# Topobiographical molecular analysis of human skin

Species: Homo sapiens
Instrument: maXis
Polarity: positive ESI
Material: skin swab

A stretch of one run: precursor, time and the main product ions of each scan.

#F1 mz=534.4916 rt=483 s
strong (>30%): 534.4859
medium (5-30%): 121.0971 141.1106 149.1260 153.0950 265.9542 268.2568 280.2252 286.2704 287.2794 311.8421 451.4085 487.9176 525.8782 531.4139

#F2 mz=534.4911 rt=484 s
strong (>30%): 534.4852
medium (5-30%): 95.0857 97.0950 107.9661 121.0972 199.1288 207.1345 216.9264 217.1256 221.1370 224.2433 239.2656 259.1187 268.2630 282.0489 286.2730 287.2678 305.2004 311.1721 336.2608 338.1154 353.2105 355.2836 365.1310 531.3777
weak (<5%): 283.1743 337.1060

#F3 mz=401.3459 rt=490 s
strong (>30%): 401.3407
medium (5-30%): 91.0561 107.9672 113.1311 114.0890 132.0960 143.0802 149.1286 151.0894 175.1053 187.1198 189.1597 206.1873 247.1657 280.8415 285.1761 288.9691 296.2879 365.3224 377.2162 384.3260 398.3282 399.2528 399.3186

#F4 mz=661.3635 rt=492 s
strong (>30%): 661.3557
medium (5-30%): 131.0834 142.9398 161.1363 195.0593 201.8566 232.1265 237.0718 242.1434 292.0119 353.3450 371.2317 493.1755 541.4077 581.4406 582.4927 583.4955 595.1997 659.4602
weak (<5%): 265.1088 337.1126 338.1024 542.4022 557.4127 558.4002 581.3911

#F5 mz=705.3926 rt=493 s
strong (>30%): 365.1319 585.4321 586.4388 603.4520 604.4444
medium (5-30%): 129.9658 158.9982 168.9540 213.0637 239.0841 243.1256 249.2108 273.7532 287.1465 296.2980 299.2966 310.3063 354.3434 355.2384 366.1418 371.2047 415.2569 537.3683 581.4047 582.4862 587.4496 601.4376 604.4631 605.4409 626.5105 658.4924 659.4737 681.4932 702.5328

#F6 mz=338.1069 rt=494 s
strong (>30%): 338.1067
medium (5-30%): 217.0405 277.2115

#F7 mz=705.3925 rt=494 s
strong (>30%): 585.4276 705.3827
medium (5-30%): 100.0896 107.0242 123.9426 225.2179 301.0536 361.0367 365.1328 366.1457 371.1016 382.1790 405.2985 586.4423 587.4357 589.4130 603.4402 604.4432 625.4207 626.5173
weak (<5%): 142.9067 149.0388 195.0581 195.1344 239.0851 333.0712 338.1667 445.1454 497.3938 541.4119 582.5165 605.4595 640.4752 701.5396

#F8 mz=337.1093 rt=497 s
strong (>30%): 147.1131 163.9830 184.8857 335.2099

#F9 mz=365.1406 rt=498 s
strong (>30%): 107.0755 107.9673 125.0784 133.0781 165.0846 167.8859 199.0221 203.0702 243.0988 277.9138 301.1363 303.1407 334.3167 363.2132

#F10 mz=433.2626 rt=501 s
strong (>30%): 353.3000 354.3035
medium (5-30%): 116.0789 123.9360 224.1748 347.1871 366.1545 391.3376 417.3423 433.2610
weak (<5%): 365.1325 419.3752

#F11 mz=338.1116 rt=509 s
strong (>30%): 338.1068
medium (5-30%): 97.1029 151.1115 253.0929 314.0478

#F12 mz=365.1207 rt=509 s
strong (>30%): 123.9405 158.9658 179.0873 282.9547 285.1394 363.1668

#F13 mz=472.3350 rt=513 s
strong (>30%): 375.3486
medium (5-30%): 93.0688 95.0497 109.0666 118.9823 119.0843 122.0730 122.1015 133.0864 135.0812 151.0967 179.1070 181.1152 189.1299 209.1185 229.1709 230.1592 247.1630 254.0746 275.2361 277.1509 313.3157 351.2634 373.0542 375.3926 376.3470 384.2995 386.2480 392.3762 397.3288 410.9261
weak (<5%): 377.3561

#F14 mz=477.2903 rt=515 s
strong (>30%): 397.3263 398.3326
medium (5-30%): 106.0761 128.9571 133.0828 149.0219 171.9679 175.9536 184.8884 227.1167 235.0470 239.1485 249.1516 268.1477 326.2454 347.1783 368.2044 396.2955 397.9358 403.2313 415.0023 459.2995 460.3052 463.4127 475.3207
weak (<5%): 399.3309

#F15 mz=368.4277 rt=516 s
strong (>30%): 368.4236
medium (5-30%): 366.1350
weak (<5%): 105.0690 107.9667 141.1132 202.9882 268.2550 324.3340 333.0966 353.0799 365.1414

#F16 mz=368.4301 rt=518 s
strong (>30%): 366.1348
medium (5-30%): 105.0690 145.9651 161.1339 165.9862 193.0874 202.0460 268.2616 299.2041 305.1588 314.1640 321.1433 323.0034 324.3243

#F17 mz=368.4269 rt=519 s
strong (>30%): 368.4230
medium (5-30%): 366.1350
weak (<5%): 101.0606 107.9635 123.1163 175.9509 231.2067 255.0608 321.1552 352.3929 365.1451 366.4134

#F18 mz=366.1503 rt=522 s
strong (>30%): 105.0263 141.1062 243.0922 244.0999 283.1249 285.0422 321.1519 364.1679

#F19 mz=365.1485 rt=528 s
strong (>30%): 149.0193 192.1244 242.8680 243.1004 300.9018 331.2702 350.2984

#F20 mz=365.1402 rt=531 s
strong (>30%): 365.1348
weak (<5%): 106.0330 107.9663 120.9835 142.9898 151.0956 163.0676 243.0694 243.0959 252.8618

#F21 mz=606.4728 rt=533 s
strong (>30%): 524.4487 529.4072 597.9520 606.4645
medium (5-30%): 115.1100 116.1175 117.0900 130.9856 131.0675 133.0886 173.1507 184.8829 232.1902 233.1759 269.7126 277.2382 291.2109 298.7400 359.2483 365.1281 507.4212 513.8887 521.2250 525.4553 526.4477 542.8879 560.3843 561.3448 589.1476 598.4570 598.9594 599.1647 599.4684 600.4144 600.9232 604.4188

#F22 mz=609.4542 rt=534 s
strong (>30%): 606.4636 606.9658 607.4648 609.4478
medium (5-30%): 111.0829 115.1097 117.0928 144.0784 173.1516 185.1290 212.1739 214.1506 226.2219 231.1929 233.1755 269.7153 289.2362 291.2156 298.7411 309.2322 387.2992 405.3145 512.3889 529.4064 530.4130 550.9128 559.8958 560.3833 563.4239 596.5977 597.9540 598.4505 599.4448 600.4322 600.9404

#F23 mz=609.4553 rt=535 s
strong (>30%): 233.1708 597.9571 606.4623 606.9713 607.4710
medium (5-30%): 115.1106 135.1180 173.1519 182.9659 194.9955 232.0630 247.8789 252.8999 267.0060 269.7158 272.6950 283.2606 291.2210 298.7365 301.7302 328.2557 330.2434 529.3967 533.3779 558.3999 559.8714 560.3749 570.3494 597.8368 598.4532 598.9581 600.4272 600.9485 601.4268 601.9369 602.0637

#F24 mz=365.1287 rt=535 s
strong (>30%): 151.0968 243.1009 298.0634 363.2143

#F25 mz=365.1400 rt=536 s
strong (>30%): 365.1352
weak (<5%): 140.9952

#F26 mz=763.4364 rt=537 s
strong (>30%): 367.7968 481.8207 569.4819 640.5355 643.4750 662.4875 760.6010 761.2097
medium (5-30%): 186.1208 197.1199 233.1732 262.1911 303.9103 322.9040 328.2635 330.2404 343.9760 344.8985 379.9597 420.8638 439.3430 441.2997 483.3488 505.3442 540.8618 556.4318 563.3616 644.4795 645.4872 661.4547 663.4989 748.7110

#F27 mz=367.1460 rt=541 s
strong (>30%): 365.1350
medium (5-30%): 243.0966
weak (<5%): 130.9970 324.2517 364.1715

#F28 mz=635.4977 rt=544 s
strong (>30%): 635.4896
medium (5-30%): 99.0799 117.0902 173.1459 175.1556 232.2027 237.0356 255.1660 283.2594 291.7103 298.7370 368.2506 384.2073 465.8946 470.3510 481.3843 528.3902 619.5816 626.9847 627.4795 627.9883 628.4766 629.4535 629.9478 633.4089 633.5682
weak (<5%): 231.1982 632.4097

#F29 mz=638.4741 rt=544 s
strong (>30%): 635.4880 635.9882 636.4899
medium (5-30%): 115.1062 116.0813 133.0990 141.1134 143.1019 157.1239 173.1550 184.8832 232.2027 243.1784 269.7207 289.2232 298.8710 299.7465 299.9409 310.7766 311.2148 321.2447 322.0149 327.7541 340.3498 340.9296 365.2883 367.1526 385.7638 447.2922 469.9011 473.3655 523.9346 627.4864 627.9746 629.4518 636.3893

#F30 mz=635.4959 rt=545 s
strong (>30%): 635.4901
medium (5-30%): 115.1147 116.0791 117.0907 159.1339 173.1521 174.1586 175.1289 227.1670 234.1835 252.1609 269.7129 313.2101 327.7664 337.1021 361.9293 376.8810 427.3039 541.3935 562.4059 589.9402 626.9760 627.4754 627.9798 629.4615 629.9677 633.3956
weak (<5%): 115.0809 116.1112 175.0714 233.1786 241.2074 365.1571 385.7988 467.7502 620.1409

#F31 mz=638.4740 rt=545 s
strong (>30%): 626.9764 635.4869 635.9905 636.4904
medium (5-30%): 117.0886 173.1504 175.1214 233.1717 241.2043 243.1721 255.1501 268.8451 283.2627 309.2223 325.1872 337.2764 385.7949 417.2495 530.9113 596.7007 627.4793 627.9700 628.4825 629.4377 629.9516 634.9727 635.8998 636.9431

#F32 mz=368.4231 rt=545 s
strong (>30%): 368.4236
medium (5-30%): 365.1303 366.1391
weak (<5%): 174.0155 214.9664 227.1319 283.0453 320.8596 324.3165 325.1621 366.2724

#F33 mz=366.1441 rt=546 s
strong (>30%): 366.1391
medium (5-30%): 141.1086 243.0991 340.8671 349.1984

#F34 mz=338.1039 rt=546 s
strong (>30%): 338.1064
medium (5-30%): 107.9654 129.9910 336.1410

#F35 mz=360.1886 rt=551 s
strong (>30%): 105.0319 163.0743
medium (5-30%): 107.9641 121.1017 145.0634 164.0801 191.8931 275.2555

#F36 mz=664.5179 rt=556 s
strong (>30%): 137.0988 165.0898 173.1498 231.2037 252.9632 283.2590 284.8104 289.2371 310.3066 321.1516 325.1330 336.2610 371.2419 385.3299 493.0788 521.3976 558.7947 584.3222 621.5320 629.3981 655.9971 656.5034 656.9774 658.9714 660.5749 661.5021 662.1753

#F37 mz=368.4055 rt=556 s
strong (>30%): 366.1373
medium (5-30%): 184.9911 185.8900 282.9546 320.8635 324.3197 325.3277 352.1877 355.9174 365.1186 366.2459 366.4019

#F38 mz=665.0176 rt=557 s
strong (>30%): 665.0126
medium (5-30%): 97.0656 97.1028 115.1112 117.0907 173.1527 175.1106 192.9326 203.1609 226.9547 231.1922 269.7255 301.2157 302.9262 337.0926 386.2904 445.3102 498.8589 560.8690 599.4711 606.7216 621.2939 621.4178 646.6528 655.9965 656.4951 657.4715 658.0069 658.4825 659.9693 662.1830 662.2199 662.5793 663.4991

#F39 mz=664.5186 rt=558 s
strong (>30%): 664.5110
medium (5-30%): 107.9649 115.1099 117.0880 145.1233 159.1363 173.1524 175.1278 185.1264 227.2049 231.1937 269.7258 298.7367 299.7375 311.2150 327.7468 328.9118 405.3148 494.8156 496.7147 656.0011 656.4943 657.8120 658.9844 659.9827 661.2090 661.8657 662.1859

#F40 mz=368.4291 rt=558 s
strong (>30%): 324.3235 366.1390
medium (5-30%): 107.9642 128.9548 129.9887 184.8966 214.9654 215.9731 227.1347 252.8684 317.2198
